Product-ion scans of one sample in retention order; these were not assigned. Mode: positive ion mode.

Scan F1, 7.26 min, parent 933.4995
peak_mz: 68.1015, 86.0970, 91.9297, 125.0004, 184.0739, 309.9377, 484.4417, 614.4328, 933.5004
Intensity: 3, 14, 26, 5, 62, 4, 4, 4, 100

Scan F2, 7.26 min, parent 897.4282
peak_mz: 83.0499, 88.1132, 91.9294, 91.9343, 180.8509, 181.0261, 184.0740, 369.1856, 512.3868, 529.2659, 897.4280
Intensity: 2, 2, 5, 2, 2, 20, 14, 2, 2, 2, 100

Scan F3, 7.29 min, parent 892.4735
peak_mz: 73.0292, 83.0500, 91.9280, 91.9330, 92.8577, 147.1168, 181.0264, 184.0737, 209.2242, 227.0486, 242.9687, 283.0199, 283.1107, 313.1203, 339.0830, 369.1831, 370.1879, 459.0509, 626.4221, 707.2526, 763.3143, 764.3174, 819.3797, 875.4467, 876.4493
Intensity: 4, 37, 4, 9, 3, 15, 96, 18, 3, 9, 3, 17, 3, 22, 7, 88, 6, 4, 3, 12, 13, 5, 13, 100, 34

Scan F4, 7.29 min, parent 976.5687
peak_mz: 86.0973, 91.9335, 102.1285, 103.1318, 184.0739, 976.5746
Intensity: 4, 3, 100, 4, 11, 13

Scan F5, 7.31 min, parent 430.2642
peak_mz: 59.0612, 85.0655, 90.9775, 91.9276, 91.9338, 129.0393, 158.9643, 164.9217, 225.8126, 226.9512, 269.2078, 288.8823, 358.2646, 358.3090, 359.3129, 394.2847, 430.2636
Intensity: 8, 4, 17, 6, 11, 2, 8, 4, 3, 9, 2, 2, 5, 100, 15, 8, 36

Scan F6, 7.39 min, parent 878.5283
peak_mz: 81.0459, 86.0975, 91.9284, 91.9344, 125.0003, 184.0739, 185.0767, 211.1342, 360.0557, 435.2161, 503.5377, 549.8364, 823.6071, 878.5240
Intensity: 2, 16, 10, 5, 5, 100, 3, 2, 3, 3, 2, 2, 3, 10

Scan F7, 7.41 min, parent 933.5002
peak_mz: 83.0497, 86.0972, 91.9280, 91.9331, 125.0007, 136.1048, 181.0257, 184.0739, 328.2195, 369.1831, 441.0737, 875.4503, 933.4995
Intensity: 2, 6, 2, 2, 3, 1, 3, 33, 2, 3, 2, 2, 100

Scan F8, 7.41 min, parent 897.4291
peak_mz: 83.0497, 86.0972, 91.9319, 179.0528, 181.0265, 184.0741, 246.7627, 292.8650, 413.8121, 472.3512, 542.3772, 803.2640, 897.4277
Intensity: 4, 1, 5, 1, 19, 6, 1, 1, 1, 1, 1, 1, 100

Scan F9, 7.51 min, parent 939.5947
peak_mz: 70.9223, 74.0541, 86.0974, 91.9315, 125.0000, 147.9909, 184.0740, 185.0763, 219.1749, 245.7635, 561.4846, 601.3993, 939.6009
Intensity: 3, 3, 33, 31, 7, 3, 100, 5, 24, 3, 5, 3, 95

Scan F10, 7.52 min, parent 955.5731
peak_mz: 81.8677, 86.0971, 91.9307, 92.8932, 103.1214, 104.1061, 124.9999, 184.0738, 502.7327, 720.3525, 955.5716
Intensity: 3, 19, 23, 3, 4, 4, 4, 63, 4, 5, 100

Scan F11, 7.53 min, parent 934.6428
peak_mz: 83.0500, 86.0971, 91.9328, 107.0498, 125.0006, 149.0602, 159.0808, 163.1123, 164.1147, 184.0739, 205.1229, 219.1749, 220.1777, 259.1693, 260.1733, 267.1218, 309.1330, 415.1766, 416.1786, 471.2394, 472.2433, 527.3026, 528.3047, 563.2275, 583.3616, 619.2895, 637.2993, 639.4247, 675.3527, 693.3644, 694.3679, 731.4221, 732.4181, 749.4258, 750.4247, 805.4952
Intensity: 34, 22, 14, 55, 12, 22, 6, 100, 5, 91, 17, 68, 7, 20, 16, 4, 5, 95, 12, 58, 6, 63, 20, 20, 14, 14, 21, 4, 21, 34, 6, 24, 6, 41, 15, 5

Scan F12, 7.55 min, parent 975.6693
peak_mz: 72.0791, 86.0972, 91.9295, 103.1188, 125.0001, 184.0739, 202.9430, 451.7031, 490.7428
Intensity: 4, 20, 24, 5, 9, 100, 5, 5, 5

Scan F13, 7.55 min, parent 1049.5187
peak_mz: 86.0971, 91.9314, 132.9053, 165.9968, 184.0735, 659.7333, 1049.5154
Intensity: 5, 1, 100, 1, 14, 1, 14

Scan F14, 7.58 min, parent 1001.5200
peak_mz: 84.9121, 86.0971, 91.9304, 125.0000, 184.0737, 860.8279, 1001.5170
Intensity: 100, 7, 5, 3, 25, 1, 26

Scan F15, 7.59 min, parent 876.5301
peak_mz: 86.0973, 125.0004, 184.0739, 185.0772, 876.5334
Intensity: 20, 10, 100, 3, 12

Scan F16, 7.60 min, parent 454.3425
peak_mz: 59.0611, 71.0864, 85.1021, 88.1125, 91.9299, 171.0062, 189.0162, 301.1421, 335.7315, 404.3528, 413.2673, 414.2704, 418.3671, 419.3682, 454.3453
Intensity: 5, 1, 1, 2, 2, 2, 2, 10, 1, 1, 100, 26, 21, 5, 8

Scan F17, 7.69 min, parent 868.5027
peak_mz: 73.9840, 86.0971, 125.0005, 137.1638, 184.0741, 294.7983, 478.7750, 552.0060, 585.8214, 618.7572, 752.7848, 868.5004
Intensity: 3, 21, 6, 3, 100, 4, 4, 4, 4, 4, 5, 14

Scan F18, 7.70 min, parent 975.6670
peak_mz: 86.0969, 91.9285, 91.9337, 125.0004, 184.0739, 223.2341, 426.1705, 471.2907, 952.0291
Intensity: 31, 10, 8, 20, 100, 5, 5, 5, 6

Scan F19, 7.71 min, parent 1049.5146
peak_mz: 86.0972, 125.0002, 132.9054, 184.0738, 647.7890, 1049.5164
Intensity: 3, 2, 100, 12, 1, 16

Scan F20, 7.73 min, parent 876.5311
peak_mz: 86.0972, 91.9310, 104.1072, 125.0005, 153.9815, 184.0738, 185.0764, 293.7310, 447.1115, 759.5880, 765.7269, 876.5282
Intensity: 19, 5, 2, 11, 1, 100, 1, 1, 1, 1, 1, 14

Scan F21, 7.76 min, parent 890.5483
peak_mz: 86.0971, 91.9288, 109.9889, 125.0001, 162.0936, 169.0540, 182.1888, 184.0739, 198.0888, 256.8554, 638.5604, 890.5380
Intensity: 18, 4, 3, 7, 3, 3, 3, 100, 7, 4, 4, 14

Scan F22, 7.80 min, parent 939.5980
peak_mz: 86.0973, 91.9293, 91.9343, 125.0003, 125.9299, 169.7936, 183.7845, 184.0740, 185.0777, 187.2257, 219.1742, 592.9503, 600.9952, 614.3892, 781.2267, 939.6004
Intensity: 24, 11, 4, 15, 3, 4, 3, 100, 5, 3, 6, 4, 4, 3, 4, 76

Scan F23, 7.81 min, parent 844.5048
peak_mz: 60.0818, 86.0973, 125.0004, 129.8878, 163.9169, 184.0740, 399.3118, 565.2130, 677.1594, 766.8435, 844.4943
Intensity: 4, 29, 5, 4, 4, 100, 5, 5, 5, 6, 16

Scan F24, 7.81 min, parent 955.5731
peak_mz: 86.0971, 91.9321, 97.0485, 125.0005, 182.9154, 184.0738, 185.0764, 357.2300, 490.8353, 955.5793
Intensity: 21, 8, 6, 8, 6, 100, 6, 6, 7, 63

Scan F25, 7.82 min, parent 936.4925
peak_mz: 72.8951, 86.0972, 125.0002, 163.1118, 184.0739, 185.0777, 362.7412, 458.4308, 936.4916
Intensity: 2, 21, 10, 4, 100, 3, 2, 2, 21

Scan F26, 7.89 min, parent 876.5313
peak_mz: 86.0972, 87.1006, 91.9295, 104.1077, 125.0003, 184.0739, 185.0766, 876.5245
Intensity: 18, 1, 1, 2, 10, 100, 2, 15

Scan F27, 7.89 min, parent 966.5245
peak_mz: 86.0971, 91.9326, 97.0663, 123.8537, 124.9998, 131.0914, 151.9476, 184.0742, 185.0777, 319.1898, 396.2931, 478.3542, 966.5181
Intensity: 20, 27, 3, 3, 7, 4, 3, 100, 4, 3, 3, 3, 22

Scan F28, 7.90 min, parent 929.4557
peak_mz: 86.0971, 91.9271, 91.9335, 99.0403, 143.8380, 184.0739, 189.0320, 629.3102, 760.7000, 929.4548
Intensity: 5, 12, 32, 5, 5, 32, 21, 7, 5, 100

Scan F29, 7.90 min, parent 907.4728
peak_mz: 64.0287, 83.0497, 86.0971, 91.9285, 109.0104, 124.9999, 184.0738, 185.0789, 189.0316, 241.0623, 245.0945, 283.0194, 316.3375, 339.0811, 395.1442, 401.2111, 607.3214, 608.3273, 907.4656
Intensity: 3, 23, 18, 8, 4, 6, 100, 4, 41, 7, 19, 21, 3, 16, 17, 36, 32, 5, 32

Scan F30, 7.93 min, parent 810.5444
peak_mz: 59.0614, 60.0816, 67.0425, 73.8980, 86.0970, 111.9880, 125.0005, 169.9893, 174.8863, 184.0741, 252.0210, 353.2601, 422.9947, 491.3610, 531.0074, 810.5372
Intensity: 4, 4, 2, 2, 13, 3, 6, 2, 2, 100, 3, 3, 3, 3, 3, 12

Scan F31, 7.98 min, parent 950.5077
peak_mz: 67.9597, 82.0251, 86.0971, 91.9329, 98.0957, 125.0005, 184.0739, 194.0942, 239.1010, 692.9695, 950.4971
Intensity: 2, 3, 23, 17, 3, 6, 100, 3, 3, 4, 19

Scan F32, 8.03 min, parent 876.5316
peak_mz: 73.0291, 86.0971, 91.9298, 104.1081, 124.9999, 184.0738, 534.2781, 876.5240
Intensity: 1, 16, 2, 1, 9, 100, 1, 12

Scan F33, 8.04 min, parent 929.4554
peak_mz: 71.9140, 83.0501, 86.0973, 91.9280, 91.9342, 109.1073, 164.8685, 177.9228, 184.0741, 189.0316, 574.1401, 629.3003, 732.6581, 828.2001, 929.4548
Intensity: 3, 4, 6, 15, 15, 3, 3, 4, 46, 21, 4, 3, 4, 4, 100

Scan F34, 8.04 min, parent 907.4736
peak_mz: 83.0499, 86.0970, 116.9200, 125.0002, 160.0610, 184.0738, 189.0316, 241.0637, 245.0947, 283.0204, 339.0845, 342.1828, 395.0945, 395.1457, 396.1471, 401.2091, 592.5875, 607.3223, 625.5468, 746.0347, 764.2161, 907.4704
Intensity: 18, 23, 4, 17, 4, 100, 53, 16, 23, 25, 8, 5, 6, 21, 5, 42, 4, 29, 5, 5, 5, 36

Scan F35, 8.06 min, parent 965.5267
peak_mz: 86.0972, 91.9289, 120.1617, 125.0004, 184.0741, 190.1003, 234.7348, 360.0080, 443.1338, 784.5903, 965.5150
Intensity: 31, 22, 4, 7, 100, 4, 5, 5, 5, 5, 22

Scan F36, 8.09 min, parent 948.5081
peak_mz: 86.0972, 91.9277, 91.9340, 97.0425, 125.0001, 184.0739, 304.9269, 454.0688, 492.3452, 639.5441, 667.3832, 819.7505, 948.5124
Intensity: 32, 7, 13, 2, 14, 100, 3, 3, 3, 3, 3, 3, 23

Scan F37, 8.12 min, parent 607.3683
peak_mz: 54.9616, 59.0613, 88.1129, 89.0600, 91.9278, 91.9340, 97.0123, 137.0315, 171.8056, 296.3643, 407.0728, 499.3095, 574.4101, 585.1219
Intensity: 3, 100, 4, 3, 10, 16, 3, 3, 3, 4, 3, 3, 3, 4

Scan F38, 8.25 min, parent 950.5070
peak_mz: 71.0740, 86.0972, 91.9327, 125.0004, 144.9565, 184.0740, 185.0774, 196.8918, 198.0895, 689.6589, 892.1415, 950.5062
Intensity: 3, 30, 11, 19, 2, 100, 4, 2, 3, 2, 2, 25

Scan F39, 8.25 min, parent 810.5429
peak_mz: 57.9497, 64.9782, 86.0973, 91.9273, 91.9335, 125.0000, 130.9724, 184.0739, 229.8004, 394.1090, 414.9571, 532.6899, 810.5335
Intensity: 2, 2, 19, 5, 13, 11, 2, 100, 3, 2, 3, 2, 4

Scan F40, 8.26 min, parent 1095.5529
peak_mz: 86.0966, 86.9455, 91.9295, 184.0741, 193.0126, 224.0261, 263.1458, 325.0703, 341.1005, 359.1109, 360.1126, 544.7605, 579.2400, 580.2389, 619.2709, 620.2705, 706.3933, 748.0626, 856.3490, 857.4104, 967.9947
Intensity: 2, 2, 3, 11, 2, 2, 20, 8, 38, 100, 9, 2, 79, 17, 32, 10, 2, 3, 3, 2, 2

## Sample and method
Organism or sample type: Homo sapiens
MS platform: Q-Exactive
Preparation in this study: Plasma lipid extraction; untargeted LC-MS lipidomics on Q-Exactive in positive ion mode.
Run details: method: positive mode LC-MS, Q-Exactive; clinical group: normal control; material: plasma
Dataset: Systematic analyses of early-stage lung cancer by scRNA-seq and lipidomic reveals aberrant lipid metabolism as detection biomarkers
